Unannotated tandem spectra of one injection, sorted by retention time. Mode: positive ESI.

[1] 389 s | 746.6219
• 483.368	100
• 729.530	83
• 744.555	82
• 730.539	76
• 221.136	66
• 527.825	46
• 485.381	44
• 241.214	42
• 257.812	42
• 365.128	39
• 146.091	37
• 177.112	37
• 351.194	37
• 125.100	35
• 257.120	35
• 530.903	35
• 233.223	34
• 373.304	34
• 710.523	34
• 133.083	32
• 323.221	32
• 343.229	32

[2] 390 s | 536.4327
• 527.876	100
• 530.361	42
• 528.372	33
• 436.769	28
• 133.089	26
• 532.862	25
• 530.844	24
• 534.332	24
• 528.872	21
• 505.862	19
• 534.823	19
• 359.696	17
• 364.782	17
• 221.140	16
• 528.922	16
• 146.091	16
• 208.939	15
• 171.094	15
• 511.094	15
• 173.155	14
• 102.068	13
• 144.072	13

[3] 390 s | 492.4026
• 483.850	100
• 484.348	71
• 486.327	44
• 490.314	41
• 484.850	35
• 392.747	30
• 486.832	30
• 490.822	24
• 133.084	22
• 393.249	21
• 177.109	18
• 221.139	16
• 254.149	16
• 384.227	16
• 395.257	15
• 489.370	14
• 490.362	14
• 425.186	12
• 274.183	11
• 368.269	11
• 379.228	10
• 381.197	10

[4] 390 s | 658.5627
• 641.485	100
• 656.492	90
• 133.084	39
• 643.489	31
• 639.467	27
• 221.136	26
• 459.282	23
• 640.469	23
• 644.501	22
• 177.108	20
• 109.105	18
• 228.158	18
• 373.185	18
• 497.179	18
• 183.212	18
• 227.233	18
• 210.116	17
• 435.253	16
• 147.085	16
• 215.149	16
• 268.214	16
• 353.232	16

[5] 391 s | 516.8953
• 514.376	100
• 514.877	82
• 505.863	61
• 506.364	39
• 508.845	35
• 508.336	32
• 515.380	25
• 133.087	24
• 417.235	15
• 415.274	15
• 265.164	15
• 221.136	14
• 320.748	14
• 414.762	14
• 113.055	14
• 506.869	13
• 428.263	12
• 509.340	11
• 372.041	11
• 415.770	11
• 487.799	11
• 515.305	11

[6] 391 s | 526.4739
• 509.403	100
• 327.203	57
• 177.111	46
• 510.406	40
• 507.392	39
• 524.420	36
• 283.172	24
• 133.085	16
• 494.316	16
• 221.141	16
• 328.201	14
• 164.871	14
• 298.741	13
• 343.258	12
• 199.119	11
• 233.885	11
• 508.388	11
• 365.146	10
• 421.350	10
• 428.268	10
• 125.131	10
• 175.091	10

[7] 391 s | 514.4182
• 505.860	100
• 508.345	58
• 506.372	46
• 512.422	22
• 508.837	21
• 506.860	20
• 221.140	18
• 512.812	16
• 298.174	15
• 375.181	15
• 494.304	15
• 511.652	15
• 125.091	15
• 214.957	14
• 310.203	14
• 345.239	14
• 406.249	14
• 414.773	14
• 497.849	14
• 507.366	14
• 141.064	14
• 163.027	14

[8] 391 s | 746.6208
• 729.535	100
• 730.544	36
• 133.086	30
• 483.366	30
• 484.372	22
• 221.136	17
• 315.294	16
• 744.546	16
• 177.110	16
• 507.262	15
• 266.165	15
• 353.217	15
• 265.150	14
• 736.331	14
• 607.892	13
• 450.306	13
• 117.094	12
• 183.207	12
• 727.518	12
• 678.322	11
• 127.147	11
• 224.125	11

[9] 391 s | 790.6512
• 773.558	100
• 788.557	98
• 774.566	83
• 591.365	67
• 189.045	63
• 475.133	61
• 379.266	59
• 473.565	59
• 751.511	57
• 787.319	54
• 286.992	52
• 357.226	52
• 383.230	52
• 249.167	50
• 624.406	50
• 723.348	50
• 149.057	48
• 359.021	48
• 398.251	48
• 575.104	48
• 670.912	48
• 124.083	46

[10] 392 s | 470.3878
• 461.835	100
• 464.310	43
• 462.340	32
• 468.292	22
• 464.821	17
• 462.838	17
• 370.731	15
• 468.799	13
• 177.110	12
• 463.335	11
• 373.219	11
• 468.397	10
• 221.142	9
• 239.147	8
• 223.157	8
• 454.351	7
• 133.084	6
• 374.261	6
• 240.111	5
• 465.314	5
• 317.073	5
• 168.111	5

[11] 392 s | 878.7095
• 861.608	100
• 862.603	50
• 696.296	30
• 875.405	30
• 265.160	29
• 491.313	29
• 175.130	28
• 177.108	28
• 222.010	28
• 524.923	28
• 365.135	27
• 872.284	27
• 107.086	26
• 133.084	26
• 232.134	24
• 295.222	24
• 369.350	24
• 371.232	24
• 435.162	24
• 262.040	23
• 268.242	23
• 273.114	23

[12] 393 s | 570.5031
• 553.429	100
• 371.228	41
• 554.436	35
• 177.108	24
• 221.137	19
• 265.163	16
• 133.087	15
• 538.332	15
• 365.142	13
• 113.129	12
• 315.288	12
• 555.430	10
• 166.093	10
• 183.215	10
• 568.452	10
• 531.293	8
• 338.244	8
• 117.092	8
• 179.121	8
• 527.975	8
• 197.011	7
• 199.127	7

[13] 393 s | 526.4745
• 509.403	100
• 327.201	51
• 133.086	38
• 524.413	28
• 177.111	27
• 328.200	24
• 510.409	21
• 421.353	18
• 507.383	15
• 309.189	15
• 221.136	14
• 239.150	13
• 428.769	12
• 315.291	11
• 465.391	10
• 199.125	9
• 271.261	9
• 508.377	9
• 243.152	9
• 448.161	8
• 511.434	8
• 393.725	8

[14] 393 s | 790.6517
• 773.561	100
• 133.085	71
• 774.565	52
• 775.572	26
• 221.141	24
• 788.569	21
• 271.261	21
• 690.327	20
• 134.089	16
• 309.193	15
• 573.360	15
• 397.246	15
• 99.049	14
• 175.096	14
• 376.233	14
• 579.466	13
• 591.353	12
• 783.795	12
• 327.154	12
• 665.822	12
• 115.083	11
• 117.088	11

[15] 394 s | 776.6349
• 773.563	100
• 759.549	94
• 774.560	59
• 133.087	52
• 177.116	43
• 760.559	40
• 221.135	38
• 315.285	27
• 271.262	24
• 273.269	23
• 111.125	21
• 529.315	21
• 583.442	20
• 296.196	19
• 234.150	18
• 472.782	18
• 507.907	18
• 741.271	18
• 774.727	18
• 178.111	18
• 441.271	18
• 682.368	18

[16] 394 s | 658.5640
• 641.484	100
• 265.162	37
• 642.487	33
• 459.277	31
• 643.492	29
• 133.089	25
• 221.136	25
• 177.111	24
• 639.425	24
• 271.259	19
• 627.428	19
• 315.279	18
• 323.217	18
• 656.497	18
• 434.316	16
• 414.257	15
• 146.090	15
• 569.382	14
• 305.171	14
• 102.066	13
• 557.296	13
• 217.093	13

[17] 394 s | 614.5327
• 597.456	100
• 598.460	32
• 177.110	27
• 337.106	26
• 221.140	23
• 133.084	19
• 415.258	14
• 371.220	13
• 582.864	10
• 265.166	10
• 328.205	9
• 553.431	8
• 612.461	8
• 299.249	7
• 417.265	7
• 441.134	7
• 595.443	7
• 251.072	6
• 491.388	6
• 144.082	6
• 166.091	6
• 155.066	6

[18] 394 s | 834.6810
• 817.582	100
• 315.293	40
• 133.086	34
• 818.594	33
• 286.187	21
• 753.523	21
• 211.155	20
• 117.092	19
• 309.195	19
• 365.138	19
• 635.382	19
• 751.513	19
• 183.211	18
• 212.133	18
• 227.240	18
• 260.176	18
• 265.100	18
• 439.244	18
• 478.911	18
• 182.199	18
• 244.040	18
• 263.145	18

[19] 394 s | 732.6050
• 715.523	100
• 716.520	76
• 729.528	69
• 221.141	44
• 133.085	43
• 730.543	39
• 315.287	28
• 161.116	26
• 717.520	26
• 177.112	25
• 113.133	22
• 548.337	22
• 353.221	20
• 309.183	19
• 725.983	19
• 415.253	18
• 301.267	17
• 365.133	16
• 547.332	15
• 485.324	15
• 163.017	14
• 582.845	14

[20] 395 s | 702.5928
• 685.510	100
• 686.513	42
• 365.135	33
• 687.515	25
• 221.136	20
• 133.085	19
• 353.216	19
• 315.290	17
• 265.158	14
• 177.111	14
• 309.187	13
• 503.310	12
• 164.083	12
• 183.213	12
• 316.282	11
• 227.238	10
• 381.058	10
• 397.240	10
• 699.363	9
• 163.076	8
• 277.976	8
• 244.179	8

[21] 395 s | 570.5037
• 553.431	100
• 554.430	37
• 371.228	29
• 133.086	27
• 177.110	20
• 221.136	14
• 265.162	13
• 549.821	11
• 283.171	9
• 271.262	9
• 309.198	8
• 555.439	8
• 243.153	8
• 481.304	7
• 538.337	7
• 315.290	7
• 117.091	7
• 316.293	7
• 551.412	6
• 465.368	6
• 232.130	6
• 373.231	6

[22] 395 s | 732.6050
• 729.536	100
• 715.519	97
• 353.213	61
• 716.523	59
• 133.087	58
• 221.138	58
• 265.168	57
• 309.186	56
• 730.539	54
• 177.113	53
• 271.263	41
• 266.160	38
• 257.241	37
• 213.217	35
• 354.225	35
• 547.325	33
• 117.090	31
• 146.103	30
• 548.333	30
• 161.121	29
• 294.061	28
• 171.115	27

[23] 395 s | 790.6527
• 773.557	100
• 774.572	47
• 133.085	41
• 221.135	34
• 117.092	30
• 309.190	28
• 271.256	26
• 177.109	24
• 315.280	24
• 340.222	22
• 353.224	22
• 275.927	21
• 788.584	20
• 337.196	19
• 609.943	19
• 123.117	18
• 352.070	18
• 618.280	18
• 452.266	17
• 535.315	17
• 655.815	17
• 680.375	17

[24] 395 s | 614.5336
• 597.456	100
• 598.468	63
• 415.252	39
• 337.107	36
• 133.086	34
• 221.139	26
• 612.471	22
• 416.267	19
• 177.110	16
• 599.459	16
• 117.091	14
• 315.293	14
• 183.211	14
• 184.215	13
• 271.265	13
• 381.341	12
• 290.729	11
• 331.220	11
• 597.354	11
• 553.423	10
• 102.068	10
• 295.259	10

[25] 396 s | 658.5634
• 641.484	100
• 642.487	35
• 459.278	27
• 133.086	21
• 177.113	19
• 221.137	14
• 315.289	12
• 460.280	11
• 643.489	8
• 597.451	8
• 656.487	7
• 353.220	7
• 283.174	7
• 309.191	6
• 271.264	6
• 316.295	5
• 97.100	5
• 117.092	5
• 265.167	5
• 365.136	5
• 175.100	4
• 441.276	4

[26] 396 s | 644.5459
• 627.468	100
• 133.086	31
• 641.481	31
• 177.110	31
• 257.246	26
• 221.137	22
• 642.485	22
• 459.278	20
• 309.189	16
• 271.268	16
• 628.468	15
• 365.133	14
• 629.476	9
• 327.197	9
• 583.442	8
• 546.844	8
• 315.282	8
• 637.936	8
• 353.219	7
• 265.165	7
• 366.134	6
• 614.011	6

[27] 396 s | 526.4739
• 509.404	100
• 327.204	32
• 510.405	23
• 221.138	22
• 177.111	18
• 133.087	15
• 199.126	11
• 436.770	9
• 315.290	9
• 243.151	8
• 271.264	8
• 166.091	7
• 283.177	7
• 495.312	7
• 403.702	6
• 511.415	6
• 494.814	6
• 353.213	6
• 494.310	6
• 223.150	6
• 512.403	6
• 505.302	5

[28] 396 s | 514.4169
• 505.861	100
• 506.362	55
• 508.837	34
• 508.339	28
• 417.231	19
• 414.759	14
• 177.110	13
• 506.864	12
• 133.087	12
• 512.414	9
• 406.740	9
• 484.352	9
• 417.736	8
• 333.191	6
• 509.341	6
• 377.209	6
• 124.083	6
• 301.345	5
• 495.395	5
• 497.346	5
• 221.137	5
• 411.284	5

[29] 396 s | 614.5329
• 597.458	100
• 598.458	37
• 415.254	32
• 133.086	25
• 177.111	18
• 221.137	16
• 265.163	15
• 599.459	12
• 315.290	11
• 337.104	11
• 353.218	10
• 271.263	7
• 316.293	6
• 113.133	6
• 371.237	6
• 222.143	5
• 309.188	5
• 465.379	5
• 327.198	5
• 338.111	4
• 612.465	4
• 598.351	4

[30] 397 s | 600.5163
• 583.442	100
• 133.086	41
• 584.444	40
• 177.111	34
• 365.137	21
• 415.253	20
• 221.138	18
• 301.273	15
• 257.248	15
• 265.165	11
• 597.459	10
• 502.813	10
• 309.190	9
• 598.460	9
• 222.137	9
• 371.227	9
• 261.108	9
• 310.196	8
• 345.305	8
• 271.261	8
• 495.378	7
• 593.918	7

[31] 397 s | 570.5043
• 553.431	100
• 554.434	38
• 371.227	35
• 133.085	11
• 221.139	11
• 177.113	11
• 555.440	10
• 271.261	8
• 183.213	5
• 309.189	5
• 353.221	5
• 113.133	4
• 265.161	4
• 327.208	4
• 372.229	4
• 283.175	4
• 465.370	4
• 538.331	4
• 509.403	4
• 223.145	3
• 227.240	3
• 315.285	3

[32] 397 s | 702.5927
• 685.509	100
• 686.509	31
• 365.135	23
• 133.086	20
• 177.110	19
• 606.429	17
• 221.141	16
• 503.307	16
• 271.261	15
• 459.285	15
• 265.165	14
• 504.317	13
• 315.289	11
• 441.276	10
• 163.078	10
• 283.171	8
• 321.247	8
• 353.213	8
• 605.419	8
• 131.072	8
• 116.990	8
• 277.095	7

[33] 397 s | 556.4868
• 539.414	100
• 540.419	35
• 371.229	28
• 177.113	20
• 221.139	17
• 133.086	16
• 257.247	13
• 301.274	10
• 372.233	9
• 553.440	9
• 169.195	8
• 554.438	7
• 265.162	6
• 239.148	6
• 541.416	6
• 295.693	6
• 450.773	6
• 451.362	5
• 134.088	5
• 163.077	5
• 127.147	5
• 131.069	5

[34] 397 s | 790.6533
• 773.557	100
• 774.566	49
• 133.085	44
• 553.435	20
• 177.110	19
• 441.276	19
• 221.139	18
• 309.187	18
• 591.359	16
• 117.091	13
• 134.094	13
• 643.298	13
• 133.051	13
• 693.469	13
• 729.531	13
• 479.777	12
• 592.655	12
• 317.293	12
• 499.567	12
• 546.711	12
• 649.952	12
• 129.067	11

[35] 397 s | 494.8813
• 492.363	100
• 483.849	88
• 492.865	76
• 484.352	58
• 486.328	57
• 493.365	40
• 384.234	30
• 133.086	28
• 486.830	28
• 484.854	24
• 221.135	23
• 487.332	20
• 395.227	18
• 254.142	13
• 177.111	13
• 392.749	13
• 243.152	12
• 406.750	12
• 315.290	11
• 384.737	10
• 287.175	10
• 406.246	10

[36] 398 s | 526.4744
• 509.404	100
• 327.201	34
• 510.407	28
• 133.085	18
• 177.113	14
• 315.288	11
• 328.206	10
• 221.135	7
• 183.214	5
• 283.177	5
• 511.408	5
• 271.261	4
• 227.243	4
• 421.355	4
• 265.166	4
• 316.289	4
• 309.192	4
• 466.388	3
• 239.150	3
• 465.383	3
• 135.104	3
• 494.306	3

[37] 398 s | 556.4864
• 539.413	100
• 540.416	46
• 133.087	35
• 177.112	28
• 265.165	18
• 451.358	16
• 309.188	14
• 371.230	13
• 372.230	13
• 450.782	13
• 301.270	12
• 553.425	12
• 549.883	12
• 183.210	11
• 222.137	11
• 131.069	10
• 327.201	10
• 221.135	9
• 373.242	9
• 535.237	8
• 227.235	8
• 145.021	8

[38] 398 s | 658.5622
• 641.482	100
• 642.487	51
• 133.085	30
• 315.283	19
• 177.111	18
• 459.280	16
• 265.161	13
• 271.262	11
• 309.196	11
• 221.137	10
• 178.117	10
• 316.289	9
• 643.490	9
• 460.283	8
• 127.152	8
• 222.143	8
• 353.213	7
• 359.310	7
• 117.093	7
• 415.251	7
• 183.212	6
• 597.452	6

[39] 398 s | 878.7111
• 861.614	100
• 177.112	49
• 133.087	34
• 862.624	23
• 795.537	21
• 89.062	16
• 118.095	14
• 320.136	14
• 117.093	14
• 131.069	14
• 394.973	14
• 416.056	14
• 815.382	14
• 271.268	13
• 409.906	13
• 822.346	13
• 877.173	13
• 491.515	13
• 497.822	13
• 576.779	13
• 168.103	12
• 297.172	12

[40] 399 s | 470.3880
• 468.390	100
• 451.363	77
• 461.837	52
• 462.338	47
• 452.364	32
• 464.312	27
• 373.210	27
• 464.814	22
• 370.735	21
• 133.085	16
• 362.221	13
• 373.718	11
• 462.839	11
• 177.107	11
• 362.722	10
• 221.138	9
• 371.235	9
• 265.161	7
• 367.257	7
• 453.326	6
• 144.077	6
• 463.336	6

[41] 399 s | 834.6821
• 817.586	100
• 818.593	67
• 133.086	55
• 177.113	36
• 315.289	27
• 227.240	20
• 820.602	19
• 819.601	18
• 89.060	17
• 221.139	17
• 309.191	17
• 265.165	16
• 271.257	16
• 272.263	16
• 397.242	16
• 353.218	15
• 134.096	14
• 183.208	14
• 575.934	14
• 222.149	13
• 245.131	13
• 316.303	13

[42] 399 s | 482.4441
• 465.377	100
• 283.174	44
• 466.379	28
• 177.112	18
• 133.086	18
• 271.262	9
• 467.383	7
• 221.136	7
• 183.210	7
• 284.177	6
• 265.161	6
• 421.354	5
• 315.286	5
• 239.144	3
• 272.268	3
• 134.090	3
• 450.288	3
• 178.116	2
• 463.355	2
• 111.117	2
• 309.188	2
• 316.291	2

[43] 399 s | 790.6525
• 773.561	100
• 774.562	76
• 177.112	28
• 133.085	25
• 221.135	15
• 591.360	14
• 775.569	13
• 353.222	13
• 271.260	11
• 117.092	10
• 309.187	10
• 265.165	10
• 397.246	9
• 592.370	9
• 784.264	7
• 146.113	7
• 399.258	7
• 650.306	7
• 637.627	7
• 776.583	7
• 113.133	6
• 510.213	6

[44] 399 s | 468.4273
• 451.362	100
• 283.175	34
• 452.363	26
• 177.111	22
• 133.085	19
• 362.219	14
• 301.272	12
• 221.138	12
• 257.248	9
• 462.331	8
• 461.835	8
• 178.117	6
• 155.099	6
• 258.251	6
• 397.238	5
• 353.220	5
• 408.340	5
• 453.367	5
• 285.176	5
• 362.719	5
• 199.127	4
• 363.305	4

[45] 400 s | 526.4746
• 509.405	100
• 327.201	55
• 510.407	37
• 221.139	17
• 177.114	17
• 133.087	14
• 265.166	7
• 315.289	7
• 271.264	7
• 511.412	6
• 328.202	6
• 183.210	5
• 421.352	4
• 283.176	3
• 227.238	3
• 239.149	3
• 309.191	3
• 243.152	3
• 113.126	3
• 195.124	3
• 135.098	3
• 353.216	2

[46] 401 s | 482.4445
• 465.378	100
• 283.177	45
• 466.382	21
• 133.086	18
• 284.179	11
• 177.111	11
• 271.262	8
• 467.385	6
• 221.141	6
• 315.296	5
• 195.122	5
• 183.211	3
• 127.146	3
• 450.783	3
• 184.212	2
• 461.268	2
• 134.087	2
• 265.169	2
• 316.033	2
• 340.200	2

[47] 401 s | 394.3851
• 377.326	100
• 195.123	89
• 378.328	23
• 177.113	23
• 133.087	20
• 379.330	12
• 196.123	8
• 113.132	7
• 117.088	6
• 183.210	5
• 151.095	4
• 157.102	4
• 199.124	4
• 251.145	4
• 228.083	4
• 271.266	4
• 134.091	4
• 159.113	4
• 221.196	4
• 111.070	4
• 391.755	4
• 107.074	3

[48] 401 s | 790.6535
• 773.560	100
• 774.561	42
• 309.192	16
• 133.087	16
• 177.110	16
• 221.136	15
• 359.316	10
• 127.147	10
• 775.562	9
• 271.263	8
• 397.240	8
• 175.099	8
• 183.214	8
• 353.217	8
• 707.492	8
• 265.164	8
• 178.116	8
• 307.171	8
• 161.115	7
• 219.118	7
• 591.365	7
• 131.066	7

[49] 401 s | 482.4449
• 465.378	100
• 283.175	63
• 466.382	37
• 177.113	25
• 133.086	22
• 284.180	11
• 315.289	8
• 221.137	8
• 384.229	6
• 195.124	5
• 467.381	5
• 183.210	5
• 127.148	5
• 239.150	4
• 265.163	4
• 421.359	4
• 272.266	4
• 199.126	3
• 227.233	3
• 359.181	3
• 141.163	3
• 384.740	3

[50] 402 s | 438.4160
• 421.351	100
• 239.150	48
• 133.087	18
• 422.355	16
• 177.111	9
• 423.358	7
• 271.263	4
• 240.153	4
• 134.084	4
• 183.209	4
• 417.250	4
• 184.214	3
• 195.122	3
• 127.150	3
• 209.126	3
• 315.287	3
• 221.138	3
• 153.099	3
• 316.289	2
• 100.069	2
• 151.095	2
• 99.120	2

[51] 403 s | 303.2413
• 145.086	100
• 201.147	25
• 146.091	20
• 89.024	8
• 117.018	6
• 219.159	5
• 192.091	4
• 113.062	4
• 247.046	3
• 147.095	3
• 187.133	3
• 230.144	3
• 281.948	3
• 153.065	3
• 155.068	3
• 173.077	3
• 107.073	3
• 173.126	3
• 301.127	3
• 135.028	3
• 154.806	3
• 159.134	3

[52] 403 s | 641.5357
• 337.103	100
• 325.198	94
• 133.086	64
• 177.112	41
• 459.277	39
• 338.106	32
• 326.201	30
• 271.261	26
• 315.289	21
• 341.170	20
• 221.137	19
• 183.211	19
• 265.164	18
• 397.241	13
• 266.172	13
• 127.152	12
• 460.284	12
• 554.433	10
• 309.194	9
• 339.117	9
• 359.316	9
• 461.292	8

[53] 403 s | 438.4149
• 421.351	100
• 239.149	91
• 133.086	31
• 422.356	30
• 177.111	14
• 221.135	10
• 240.152	9
• 195.123	6
• 271.264	5
• 183.214	5
• 340.213	4
• 241.152	4
• 178.115	3
• 423.353	3
• 127.150	3
• 407.269	3
• 113.133	3
• 333.298	3
• 378.321	3
• 142.171	3
• 243.155	3
• 312.122	3

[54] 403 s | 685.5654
• 177.113	100
• 133.087	65
• 221.138	61
• 503.305	52
• 315.289	40
• 397.242	38
• 353.218	34
• 265.164	31
• 183.208	30
• 271.259	30
• 309.192	26
• 175.096	21
• 161.124	18
• 178.120	18
• 272.265	18
• 227.234	17
• 131.071	17
• 441.263	16
• 327.203	15
• 682.440	15
• 219.121	15
• 222.137	14

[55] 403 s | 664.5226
• 365.136	100
• 325.199	53
• 366.135	22
• 661.513	16
• 660.514	11
• 326.201	8
• 163.076	8
• 105.034	8
• 303.212	5
• 662.529	5
• 188.100	5
• 365.086	5
• 660.947	4
• 199.121	4

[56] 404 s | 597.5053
• 133.086	100
• 177.111	90
• 415.252	87
• 271.260	56
• 315.290	41
• 416.256	34
• 309.194	34
• 327.207	32
• 183.209	28
• 265.164	28
• 221.138	26
• 371.222	23
• 134.089	22
• 127.149	20
• 283.172	17
• 509.412	16
• 178.117	16
• 316.290	16
• 353.227	16
• 397.243	15
• 113.131	14
• 553.423	14

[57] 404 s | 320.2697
• 145.086	100
• 201.148	78
• 318.204	18
• 146.088	13
• 202.153	13
• 318.706	10
• 303.217	10
• 173.079	6
• 219.157	5
• 159.106	4
• 296.201	4
• 177.117	4
• 151.957	3
• 187.030	3
• 195.137	3
• 153.126	3
• 201.945	3
• 205.102	3
• 210.064	3
• 278.145	3
• 115.004	3
• 227.108	3

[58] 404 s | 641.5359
• 325.197	100
• 337.104	79
• 133.086	39
• 221.139	33
• 177.111	32
• 459.278	31
• 338.105	30
• 326.196	24
• 265.163	16
• 183.210	15
• 309.188	14
• 255.232	12
• 315.291	12
• 353.214	11
• 271.263	11
• 509.402	11
• 227.239	10
• 316.291	10
• 341.179	10
• 435.323	9
• 327.195	9
• 624.434	9

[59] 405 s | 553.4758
• 371.227	100
• 177.112	76
• 133.086	71
• 315.289	37
• 183.211	29
• 221.138	27
• 372.230	24
• 271.264	22
• 265.164	19
• 227.239	14
• 327.199	10
• 316.294	10
• 239.148	10
• 283.173	9
• 117.090	8
• 309.196	8
• 127.149	8
• 178.115	8
• 421.350	7
• 179.121	7
• 161.117	7
• 113.132	6

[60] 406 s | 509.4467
• 327.202	100
• 133.087	81
• 177.111	43
• 221.139	20
• 328.203	19
• 183.210	15
• 239.147	15
• 271.261	13
• 315.287	12
• 283.177	12
• 134.089	10
• 178.117	8
• 255.228	7
• 265.164	7
• 252.170	7
• 227.234	6
• 127.148	6
• 466.381	6
• 117.093	6
• 184.215	6
• 467.797	6
• 309.197	5

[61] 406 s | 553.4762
• 133.086	100
• 371.227	90
• 177.110	76
• 183.209	40
• 372.233	35
• 221.138	33
• 271.264	31
• 255.227	24
• 315.288	24
• 265.165	22
• 327.202	18
• 113.136	15
• 134.090	13
• 256.232	13
• 179.122	11
• 309.194	10
• 222.142	9
• 328.197	9
• 227.235	9
• 296.196	8
• 131.069	8
• 223.155	8

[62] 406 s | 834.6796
• 817.589	100
• 818.587	91
• 831.592	52
• 177.112	40
• 830.588	34
• 819.590	32
• 265.166	31
• 133.086	31
• 221.139	29
• 89.061	27
• 397.238	27
• 327.210	25
• 545.307	22
• 315.289	21
• 475.904	21
• 832.589	21
• 131.070	20
• 175.097	20
• 196.119	20
• 635.375	20
• 166.126	19
• 196.855	19

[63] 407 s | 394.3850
• 195.123	100
• 377.326	42
• 133.086	14
• 378.329	12
• 196.126	7
• 177.111	6
• 151.095	3

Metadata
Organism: Homo sapiens
Acquired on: maXis
Sample: material: skin swab
Data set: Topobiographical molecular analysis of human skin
